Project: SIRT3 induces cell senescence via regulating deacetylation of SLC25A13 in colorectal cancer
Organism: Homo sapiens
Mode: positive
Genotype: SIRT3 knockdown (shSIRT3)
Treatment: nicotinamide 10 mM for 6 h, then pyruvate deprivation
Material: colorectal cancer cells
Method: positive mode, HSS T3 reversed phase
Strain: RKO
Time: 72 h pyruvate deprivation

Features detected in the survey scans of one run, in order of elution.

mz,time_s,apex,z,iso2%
82.0528,686,6.4e5,-,-
296.2567,686,6.3e5,-,-
363.1809,686,4.7e5,-,-
178.9898,686,3.8e5,-,-
298.2724,687,1.7e6,-,-
237.2362,687,5.6e5,-,-
362.2702,687,4.5e5,-,-
420.7614,687,4.5e5,-,-
379.7225,687,4.2e5,-,-
368.3502,688,2.1e6,-,-
314.3398,689,2.7e6,-,-
374.3607,689,1.9e6,-,-
172.1687,689,7.2e5,-,-
209.1526,689,4.3e5,-,-
490.2880,690,2.4e6,1,-
110.5216,690,1.8e6,-,-
361.1806,690,3.9e5,-,-
156.1196,691,5.7e6,1,-
98.9839,691,2.4e6,-,-
100.0577,691,1.0e6,-,-
128.0885,691,1.0e6,-,-
348.2877,691,6.2e5,-,-
316.8090,691,4.2e5,-,-
289.2509,691,4.2e5,-,-
406.7456,691,4.0e5,-,-
550.3838,691,2.9e6,1,-
227.2105,691,1.8e6,-,-
385.3403,691,9.1e5,-,-
222.1477,691,7.4e5,-,-
581.3052,691,5.2e5,-,-
270.3140,692,4.3e6,1,-
545.1717,692,2.2e6,1,-
174.9913,692,4.5e5,-,-
770.5620,692,3.9e5,-,-
426.2590,693,5.2e6,1,-
250.9987,693,1.9e6,-,-
338.2646,693,1.8e6,-,-
140.0100,693,1.8e6,-,-
360.3604,693,1.8e6,-,-
330.2442,693,1.3e6,1,-
252.9958,693,1.1e6,-,-
476.2610,693,9.5e5,-,-
338.2736,693,5.4e5,-,-
274.1820,693,5.0e5,-,-
358.2756,693,4.3e5,-,-
688.4870,693,4.2e5,-,-
725.5532,693,4.1e5,-,-
353.2964,693,4.0e5,-,-
453.1858,694,5.7e6,1,-
316.2828,694,4.0e6,1,-
133.0641,694,2.5e6,-,-
298.2724,694,2.3e6,-,-
370.4021,694,1.1e6,-,-
450.2589,694,8.9e5,-,-
316.3074,694,8.3e5,-,-
130.5328,694,5.0e5,-,-
280.2620,694,4.1e5,-,-
361.2717,694,3.8e5,-,-
245.7318,695,2.4e6,2,-
448.2298,695,1.6e6,-,-
228.1946,695,7.0e5,-,-
329.7699,695,6.1e5,-,-
299.2564,695,5.6e5,-,-
702.5345,695,4.6e5,-,-
224.7086,695,4.3e5,-,-
477.2786,696,1.3e6,-,-
526.3109,696,1.0e6,-,-
173.0952,696,7.8e5,-,-
130.1585,696,4.3e5,-,-
268.6518,696,4.2e5,-,-
751.5072,697,4.0e6,-,-
796.5645,697,4.0e6,1,-
449.3458,697,2.6e6,1,-
394.2686,697,2.3e6,-,-
365.3366,697,1.3e6,-,-
85.9426,697,8.7e5,-,-
248.0727,697,6.3e5,-,-
479.3568,697,6.1e5,-,-
351.7830,697,5.8e5,-,-
419.2994,697,5.2e5,-,-
85.9413,697,4.6e5,-,-
703.5431,697,3.8e5,-,-
789.4627,698,3.3e6,1,17
110.5215,698,1.4e6,-,-
377.2263,698,9.5e5,2,-
226.6253,698,8.0e5,-,-
506.2618,698,7.0e5,-,-
135.0797,698,6.1e6,-,-
492.3059,698,5.4e6,1,-
265.2510,698,4.9e6,1,-
812.4405,698,4.0e6,1,-
511.3562,698,2.2e6,-,-
311.2562,698,2.1e6,-,-
411.3554,698,1.9e6,-,-
247.2407,698,1.0e6,-,-
531.2710,699,4.9e6,1,-
107.0854,699,3.3e6,-,-
882.5070,699,2.7e6,-,-
119.0829,699,2.3e6,-,-
397.1987,699,2.0e6,-,-
